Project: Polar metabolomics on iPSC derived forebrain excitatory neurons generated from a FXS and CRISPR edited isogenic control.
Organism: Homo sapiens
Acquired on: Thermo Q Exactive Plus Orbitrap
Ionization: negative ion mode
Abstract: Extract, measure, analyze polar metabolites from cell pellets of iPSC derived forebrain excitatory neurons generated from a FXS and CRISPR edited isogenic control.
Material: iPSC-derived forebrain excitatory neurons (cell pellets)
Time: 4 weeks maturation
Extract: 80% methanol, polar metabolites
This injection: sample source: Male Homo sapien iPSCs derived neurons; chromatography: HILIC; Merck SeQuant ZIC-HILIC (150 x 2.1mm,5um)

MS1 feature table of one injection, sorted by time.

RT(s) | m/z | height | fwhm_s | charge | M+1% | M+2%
583 | 96.978 | 1.7e5 | 7 | - | - | -
583 | 78.964 | 1.0e5 | 6 | - | - | -
583 | 280.036 | 7.1e4 | 14 | - | - | -
583 | 433.943 | 6.6e4 | 13 | - | - | -
583 | 500.931 | 4.1e4 | 9 | - | - | -
584 | 219.978 | 2.5e5 | 14 | - | - | -
584 | 194.936 | 1.8e5 | 7 | - | - | -
584 | 176.926 | 1.6e5 | 7 | - | - | -
584 | 152.001 | 1.5e5 | 9 | - | - | -
584 | 152.926 | 1.1e5 | 33 | - | - | -
584 | 177.939 | 1.0e5 | 16 | - | - | -
584 | 136.948 | 8.5e4 | 35 | - | - | -
584 | 531.920 | 6.3e4 | 14 | - | - | -
584 | 178.883 | 6.0e4 | 10 | - | - | -
584 | 267.066 | 5.1e4 | 6 | - | - | -
584 | 273.002 | 3.7e4 | 4 | - | - | -
584 | 194.917 | 3.2e4 | 6 | - | - | -
586 | 259.022 | 2.6e5 | 14 | - | - | -
586 | 333.059 | 2.2e5 | 14 | 1 | 12 | 3
586 | 194.954 | 1.7e5 | 14 | - | - | -
586 | 198.917 | 1.4e5 | 79 | - | - | -
586 | 457.889 | 1.2e5 | 13 | 1 | 7 | 3
586 | 136.961 | 8.2e4 | 35 | - | - | -
586 | 135.029 | 6.3e4 | 13 | - | - | -
586 | 194.858 | 5.1e4 | 9 | - | - | -
586 | 479.870 | 4.7e4 | 12 | - | - | -
586 | 227.068 | 3.2e4 | 6 | - | - | -
587 | 174.946 | 2.6e5 | 17 | - | - | -
587 | 308.058 | 1.1e5 | 22 | - | - | -
587 | 416.851 | 6.5e4 | 20 | - | - | -
587 | 95.013 | 5.9e4 | 23 | - | - | -
587 | 185.154 | 4.1e4 | 6 | - | - | -
587 | 414.868 | 4.1e4 | 9 | - | - | -
587 | 255.913 | 3.5e4 | 4 | - | - | -
587 | 335.043 | 3.2e4 | 4 | - | - | -
588 | 71.012 | 1.3e5 | 33 | - | - | -
588 | 189.003 | 8.9e4 | 9 | - | - | -
588 | 356.999 | 6.6e4 | 13 | - | - | -
588 | 132.945 | 6.5e4 | 20 | - | - | -
588 | 416.842 | 6.4e4 | 20 | - | - | -
588 | 110.043 | 5.7e4 | 6 | - | - | -
588 | 83.012 | 4.5e4 | 6 | - | - | -
590 | 488.878 | 1.5e5 | 25 | - | - | -
590 | 143.035 | 9.0e4 | 16 | - | - | -
590 | 398.886 | 6.5e4 | 20 | - | - | -
590 | 294.928 | 6.3e4 | 19 | - | - | -
590 | 129.018 | 5.8e4 | 16 | - | - | -
590 | 176.922 | 5.5e4 | 7 | - | - | -
590 | 238.977 | 3.7e4 | 4 | - | - | -
590 | 259.095 | 3.2e4 | 4 | - | - | -
590 | 298.859 | 4.2e4 | 27 | - | - | -
591 | 118.950 | 1.3e5 | 29 | - | - | -
591 | 316.869 | 1.2e5 | 23 | - | - | -
591 | 317.058 | 1.1e5 | 10 | 1 | 18 | -
591 | 194.932 | 6.7e4 | 6 | - | - | -
591 | 221.060 | 5.6e4 | 14 | - | - | -
591 | 280.067 | 4.9e4 | 12 | - | - | -
591 | 158.081 | 4.2e4 | 6 | - | - | -
591 | 74.992 | 3.9e4 | 6 | - | - | -
593 | 168.990 | 8.3e4 | 13 | - | - | -
593 | 141.018 | 6.9e4 | 12 | - | - | -
593 | 277.033 | 5.8e4 | 12 | - | - | -
593 | 182.058 | 5.7e4 | 9 | - | - | -
594 | 436.828 | 1.1e5 | 42 | - | - | -
594 | 225.061 | 1.1e5 | 13 | - | - | -
594 | 125.023 | 9.9e4 | 17 | - | - | -
594 | 302.065 | 4.8e4 | 19 | - | - | -
594 | 250.057 | 4.2e4 | 13 | - | - | -
594 | 684.831 | 3.7e4 | 14 | - | - | -
594 | 232.893 | 3.5e4 | 14 | - | - | -
594 | 299.015 | 3.2e4 | 6 | - | - | -
596 | 415.846 | 1.5e5 | 23 | - | - | -
596 | 212.094 | 9.2e4 | 10 | - | - | -
596 | 586.855 | 8.5e4 | 19 | - | - | -
596 | 94.003 | 6.1e4 | 6 | - | - | -
596 | 510.861 | 5.0e4 | 32 | - | - | -
596 | 513.823 | 5.0e4 | 21 | - | - | -
596 | 231.100 | 3.4e4 | 4 | - | - | -
597 | 78.960 | 2.0e5 | 13 | - | - | -
597 | 165.018 | 7.4e4 | 14 | - | - | -
597 | 534.805 | 5.5e4 | 59 | - | - | -
597 | 185.154 | 5.0e4 | 73 | - | - | -
597 | 526.825 | 4.3e4 | 65 | - | - | -
597 | 78.965 | 4.1e4 | 13 | - | - | -
597 | 514.825 | 3.9e4 | 23 | - | - | -
597 | 147.055 | 3.9e4 | 7 | - | - | -
597 | 162.048 | 3.8e4 | 13 | - | - | -
597 | 556.788 | 3.7e4 | 57 | - | - | -
597 | 194.859 | 3.5e4 | 10 | - | - | -
599 | 116.906 | 1.8e5 | 185 | - | - | -
599 | 610.800 | 1.0e5 | 26 | - | - | -
599 | 74.992 | 6.2e4 | 12 | - | - | -
599 | 192.066 | 5.1e4 | 95 | - | - | -
599 | 117.054 | 3.9e4 | 12 | - | - | -
599 | 412.870 | 1.1e5 | 68 | - | - | -
599 | 289.033 | 4.3e4 | 13 | - | - | -
600 | 96.966 | 2.4e5 | 9 | - | - | -
600 | 143.107 | 1.5e5 | 201 | - | - | -
600 | 194.955 | 1.1e5 | 7 | - | - | -
600 | 176.943 | 1.0e5 | 9 | - | - | -
600 | 117.074 | 4.9e4 | 25 | - | - | -
600 | 115.050 | 3.6e4 | 9 | - | - | -
600 | 163.039 | 3.3e4 | 9 | - | - | -
601 | 96.959 | 2.6e5 | 7 | - | - | -
601 | 78.980 | 6.1e4 | 9 | - | - | -
601 | 319.044 | 4.5e4 | 16 | - | - | -
601 | 176.057 | 4.4e4 | 10 | - | - | -
603 | 94.003 | 1.4e5 | 6 | - | - | -
603 | 137.046 | 6.0e4 | 10 | - | - | -
603 | 98.035 | 5.2e4 | 23 | - | - | -
603 | 143.035 | 4.8e4 | 6 | - | - | -
603 | 97.002 | 4.2e4 | 7 | - | - | -
603 | 100.003 | 4.1e4 | 6 | - | - | -
603 | 149.008 | 3.9e4 | 12 | - | - | -
603 | 91.039 | 3.9e4 | 7 | - | - | -
604 | 412.883 | 1.8e5 | 66 | - | - | -
604 | 103.039 | 3.5e4 | 7 | - | - | -
604 | 102.018 | 3.2e4 | 7 | - | - | -
605 | 560.141 | 4.0e4 | 13 | 1 | 18 | -
606 | 137.939 | 1.2e5 | 42 | - | - | -
606 | 263.475 | 5.4e4 | 13 | - | - | -
607 | 527.958 | 1.0e5 | 15 | - | - | -
607 | 240.089 | 6.0e4 | 9 | - | - | -
607 | 297.153 | 5.4e4 | 34 | - | - | -
607 | 286.969 | 4.0e4 | 25 | - | - | -
607 | 94.971 | 3.8e4 | 16 | - | - | -
607 | 180.033 | 3.3e4 | 7 | - | - | -
609 | 207.014 | 2.0e5 | 16 | - | - | -
609 | 311.169 | 1.4e5 | 48 | - | - | -
609 | 325.184 | 1.2e5 | 64 | 1 | 25 | 5
609 | 184.001 | 9.9e4 | 15 | - | - | -
609 | 96.977 | 9.1e4 | 4 | - | - | -
609 | 409.146 | 5.7e4 | 30 | - | - | -
609 | 78.964 | 4.9e4 | 6 | - | - | -
609 | 282.021 | 4.3e4 | 7 | - | - | -
609 | 172.070 | 4.1e4 | 17 | - | - | -
609 | 158.054 | 3.9e4 | 12 | - | - | -
609 | 625.948 | 3.8e4 | 25 | - | - | -
610 | 228.089 | 1.1e5 | 13 | - | - | -
610 | 423.162 | 6.1e4 | 29 | - | - | -
610 | 118.004 | 4.7e4 | 10 | - | - | -
610 | 212.057 | 3.9e4 | 9 | - | - | -
610 | 165.040 | 3.8e4 | 15 | - | - | -
610 | 72.992 | 3.6e4 | 10 | - | - | -
610 | 165.091 | 3.5e4 | 13 | - | - | -
612 | 194.937 | 7.1e4 | 17 | - | - | -
612 | 96.938 | 5.8e4 | 22 | - | - | -
612 | 306.077 | 5.0e4 | 12 | - | - | -
612 | 102.018 | 3.3e4 | 7 | - | - | -
613 | 147.030 | 1.2e5 | 13 | - | - | -
613 | 155.035 | 1.0e5 | 13 | - | - | -
613 | 462.060 | 9.8e4 | 11 | - | - | -
613 | 199.062 | 7.9e4 | 22 | - | - | -
613 | 143.035 | 7.6e4 | 22 | - | - | -
613 | 104.024 | 7.3e4 | 12 | - | - | -
613 | 76.003 | 7.2e4 | 13 | - | - | -
613 | 172.051 | 6.4e4 | 22 | - | - | -
613 | 189.051 | 5.5e4 | 12 | - | - | -
613 | 218.068 | 5.3e4 | 9 | - | - | -
613 | 119.035 | 5.2e4 | 20 | - | - | -
613 | 219.088 | 3.8e4 | 10 | - | - | -
613 | 135.038 | 3.8e4 | 10 | - | - | -
613 | 95.060 | 3.7e4 | 13 | - | - | -
613 | 96.044 | 3.7e4 | 7 | - | - | -
613 | 227.094 | 3.5e4 | 9 | - | - | -
613 | 240.100 | 3.3e4 | 4 | - | - | -
613 | 229.073 | 3.2e4 | 4 | - | - | -
615 | 396.054 | 2.4e5 | 10 | 1 | 14 | 9
615 | 272.089 | 8.8e4 | 12 | 1 | 10 | -
615 | 317.099 | 6.6e4 | 10 | - | - | -
615 | 93.045 | 3.6e4 | 10 | - | - | -
615 | 220.084 | 3.4e4 | 17 | - | - | -
616 | 170.996 | 2.3e5 | 71 | - | - | -
616 | 339.200 | 7.8e4 | 33 | - | - | -
616 | 219.051 | 6.2e4 | 13 | - | - | -
616 | 117.045 | 5.1e4 | 23 | - | - | -
616 | 386.064 | 3.6e4 | 12 | - | - | -
616 | 282.111 | 3.6e4 | 17 | - | - | -
617 | 135.050 | 3.6e4 | 12 | - | - | -
619 | 139.006 | 7.1e4 | 66 | - | - | -
619 | 96.978 | 4.3e4 | 10 | - | - | -
619 | 630.820 | 3.2e4 | 51 | - | - | -
620 | 241.012 | 2.0e5 | 12 | 1 | 7 | -
620 | 178.883 | 1.1e5 | 51 | - | - | -
620 | 152.001 | 8.6e4 | 82 | - | - | -
620 | 357.000 | 4.5e4 | 12 | - | - | -
621 | 259.023 | 1.8e5 | 12 | 1 | 6 | -
621 | 338.989 | 6.3e4 | 10 | - | - | -
622 | 74.992 | 6.5e4 | 19 | - | - | -
622 | 118.004 | 6.4e4 | 6 | - | - | -
622 | 129.038 | 4.2e4 | 19 | - | - | -
622 | 160.070 | 3.5e4 | 19 | - | - | -
623 | 252.952 | 6.4e4 | 12 | - | - | -
623 | 545.103 | 5.3e4 | 9 | 1 | 24 | -
623 | 129.018 | 3.9e4 | 12 | - | - | -
624 | 241.084 | 6.3e4 | 20 | - | - | -
625 | 303.102 | 7.3e4 | 12 | - | - | -
625 | 197.894 | 4.7e4 | 48 | - | - | -
625 | 425.081 | 9.0e4 | 13 | 1 | 14 | -
626 | 96.008 | 2.4e5 | 12 | - | - | -
